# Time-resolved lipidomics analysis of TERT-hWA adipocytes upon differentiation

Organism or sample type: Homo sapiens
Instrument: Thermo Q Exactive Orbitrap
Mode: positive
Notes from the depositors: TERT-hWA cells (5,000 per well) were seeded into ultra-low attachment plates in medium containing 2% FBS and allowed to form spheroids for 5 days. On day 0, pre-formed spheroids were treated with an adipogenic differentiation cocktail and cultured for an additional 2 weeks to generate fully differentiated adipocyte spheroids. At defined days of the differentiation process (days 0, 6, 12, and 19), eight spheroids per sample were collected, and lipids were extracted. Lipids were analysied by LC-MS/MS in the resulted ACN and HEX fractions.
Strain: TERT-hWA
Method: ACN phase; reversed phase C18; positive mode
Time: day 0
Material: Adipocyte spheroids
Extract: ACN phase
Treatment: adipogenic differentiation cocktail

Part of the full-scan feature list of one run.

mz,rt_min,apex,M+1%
353.1575,15.15,3.6e4,-
670.6118,15.28,7.2e4,-
820.7788,15.28,4.8e4,-
402.8249,15.28,3.6e4,-
400.8280,15.33,4.4e4,-
310.2008,15.33,4.3e4,-
468.8157,15.37,4.6e4,-
672.7783,15.37,3.9e4,-
377.3268,15.42,4.6e4,-
337.1626,15.42,4.1e4,-
284.1861,15.42,3.7e4,-
801.6856,15.46,1.5e5,50
613.1841,15.46,4.7e4,-
268.1546,15.51,5.9e4,-
538.8006,15.51,3.9e4,-
279.1803,15.55,3.7e4,-
302.2330,15.55,3.7e4,-
322.2228,15.59,5.8e4,-
348.2022,15.59,3.6e4,-
305.2521,15.64,4.1e4,-
383.1689,15.68,4.4e4,-
278.1317,15.68,4.0e4,-
417.3778,15.68,3.9e4,-
644.5962,15.73,1.1e5,-
622.6143,15.73,8.3e4,-
462.1473,15.73,6.6e4,-
830.8084,15.73,5.0e4,-
431.2387,15.73,4.3e4,-
708.8201,15.73,3.9e4,-
352.2338,15.77,4.6e4,-
283.1904,15.77,4.5e4,-
271.2271,15.77,4.4e4,-
845.8008,15.77,3.8e4,-
480.1586,15.82,4.4e4,-
326.2543,15.82,4.4e4,-
274.1713,15.82,4.3e4,-
330.2641,15.82,4.2e4,-
381.3411,15.82,3.8e4,-
336.2385,15.82,3.8e4,-
295.9428,15.86,4.2e4,-
855.8297,15.86,3.5e4,-
468.8905,15.91,4.8e4,-
448.2914,15.91,4.7e4,-
285.2427,15.91,3.8e4,-
429.3194,15.99,4.4e4,-
468.8158,15.99,4.1e4,-
427.8471,15.99,3.9e4,-
344.0352,16.04,3.7e4,-
837.6831,16.08,9.7e4,-
283.1755,16.08,4.1e4,-
1032.7742,16.13,5.0e4,-
628.1939,16.13,4.3e4,-
338.2690,16.17,4.3e4,-
514.8762,16.22,6.1e4,-
431.2382,16.22,5.2e4,-
328.2484,16.22,4.5e4,-
838.6865,16.22,4.4e4,-
300.1137,16.22,3.6e4,-
346.0321,16.31,4.6e4,-
271.2271,16.31,4.5e4,-
448.3506,16.31,3.8e4,-
446.8883,16.35,8.6e4,-
604.7907,16.35,4.2e4,-
406.3295,16.35,3.4e4,-
285.1693,16.40,3.7e4,-
284.1861,16.44,3.8e4,-
829.7169,16.53,6.2e4,-
305.2527,16.53,4.6e4,-
888.7665,16.53,3.8e4,-
432.9190,16.53,3.5e4,-
647.5596,16.57,7.8e4,-
286.1652,16.57,3.9e4,-
954.7563,16.71,4.3e4,-
1032.7734,16.80,4.3e4,-
298.2458,16.84,4.6e4,-
286.2744,16.84,4.4e4,-
310.2006,16.84,4.4e4,-
750.5598,16.84,3.9e4,-
672.7784,16.84,3.5e4,-
320.2435,16.89,4.4e4,-
604.7905,16.89,4.2e4,-
368.2920,16.89,3.5e4,-
650.6457,16.93,1.1e5,-
921.3136,16.93,1.0e5,-
920.3124,16.93,9.6e4,-
922.3120,16.93,9.6e4,-
420.2602,16.93,4.5e4,-
489.8767,16.93,4.2e4,-
536.8789,16.93,3.7e4,-
301.1631,16.98,3.9e4,-
344.0351,17.02,4.5e4,-
737.5750,17.07,5.4e4,-
285.2428,17.07,4.3e4,-
289.1777,17.07,3.5e4,-
283.9733,17.07,3.4e4,-
1056.2980,17.11,1.0e5,-
272.9416,17.11,4.1e4,-
439.8723,17.11,3.9e4,-
1054.2986,17.16,1.1e5,-
252.1809,17.16,4.1e4,-
353.1941,17.16,3.9e4,-
601.4722,17.20,4.0e4,-
635.8800,17.24,5.4e4,-
476.9051,17.24,4.9e4,-
284.1861,17.24,4.2e4,-
487.3613,17.29,4.3e4,-
264.9286,17.33,8.0e4,-
274.1886,17.33,4.2e4,-
350.2178,17.33,4.0e4,-
329.2302,17.38,5.6e4,-
393.2878,17.38,5.3e4,-
321.2403,17.38,3.8e4,-
352.2336,17.42,5.1e4,-
420.9687,17.42,4.9e4,-
276.1194,17.42,4.3e4,-
538.8004,17.47,4.8e4,-
470.8126,17.47,4.3e4,-
256.1546,17.47,3.7e4,-
420.2600,17.51,4.7e4,-
359.2408,17.55,1.5e5,-
309.2837,17.55,5.0e4,-
672.5264,17.55,4.4e4,-
562.5207,17.55,4.1e4,-
320.2434,17.60,4.9e4,-
304.2123,17.60,4.7e4,-
555.1772,17.60,3.9e4,-
563.8222,17.60,3.6e4,-
381.3413,17.64,4.5e4,-
377.3267,17.69,5.7e4,-
322.2228,17.69,4.5e4,-
803.5442,17.78,5.4e4,-
327.3819,17.78,4.7e4,-
954.7553,17.78,4.1e4,-
606.7879,17.78,3.9e4,-
298.2457,17.78,3.7e4,-
775.2736,17.78,3.4e4,-
368.4254,17.82,4.6e4,-
604.7904,17.82,4.1e4,-
301.1634,17.82,3.6e4,-
351.1783,17.86,4.6e4,-
336.2383,17.86,4.4e4,-
1129.3187,17.91,1.1e5,84
1128.3169,17.91,8.4e4,-
330.2640,17.91,4.4e4,-
693.8373,17.91,4.3e4,-
283.9731,17.91,3.7e4,-
348.2021,17.95,4.5e4,-
384.3475,17.95,3.7e4,-
462.1472,18.04,7.1e4,-
429.3195,18.04,5.9e4,-
427.2461,18.04,5.4e4,-
315.1498,18.04,4.5e4,-
379.2527,18.04,4.3e4,-
267.2320,18.08,5.4e4,-
328.3213,18.08,4.4e4,-
421.8888,18.13,4.5e4,-
341.2668,18.13,4.0e4,-
463.1311,18.13,3.9e4,-
470.8125,18.17,4.3e4,-
289.1775,18.17,4.3e4,-
431.2376,18.22,5.1e4,-
309.2839,18.22,4.4e4,-
284.1859,18.22,4.1e4,-
319.2845,18.22,4.0e4,-
635.8800,18.31,5.4e4,-
295.1900,18.31,3.8e4,-
556.9442,18.39,3.8e4,-
703.8672,18.57,5.1e4,-
448.2913,18.62,4.5e4,-
321.2056,18.62,4.2e4,-
332.9159,18.66,5.8e4,-
381.3409,18.66,4.1e4,-
318.1187,18.66,3.9e4,-
613.1837,18.70,4.9e4,-
265.1049,18.70,4.8e4,-
279.1802,18.70,4.2e4,-
267.2687,18.70,3.9e4,-
344.1856,18.70,3.8e4,-
322.2955,18.75,5.0e4,-
631.8095,18.75,3.7e4,-
536.8784,18.75,3.6e4,-
276.2173,18.79,5.7e4,-
326.2543,18.79,4.9e4,-
439.8722,18.79,4.4e4,-
604.7908,18.84,4.4e4,-
431.2383,18.84,4.1e4,-
329.2302,18.88,4.7e4,-
301.1632,18.88,4.0e4,-
344.0350,18.93,5.3e4,-
274.1886,18.93,4.7e4,-
606.7878,18.93,4.6e4,-
489.8766,18.93,4.3e4,-
672.5265,18.93,4.1e4,-
286.1652,18.97,3.8e4,-
638.6564,19.01,4.8e4,-
448.3508,19.01,4.4e4,-
1032.7734,19.06,5.4e4,-
402.3582,19.06,5.0e4,-
392.2287,19.06,4.3e4,-
672.7782,19.06,3.9e4,-
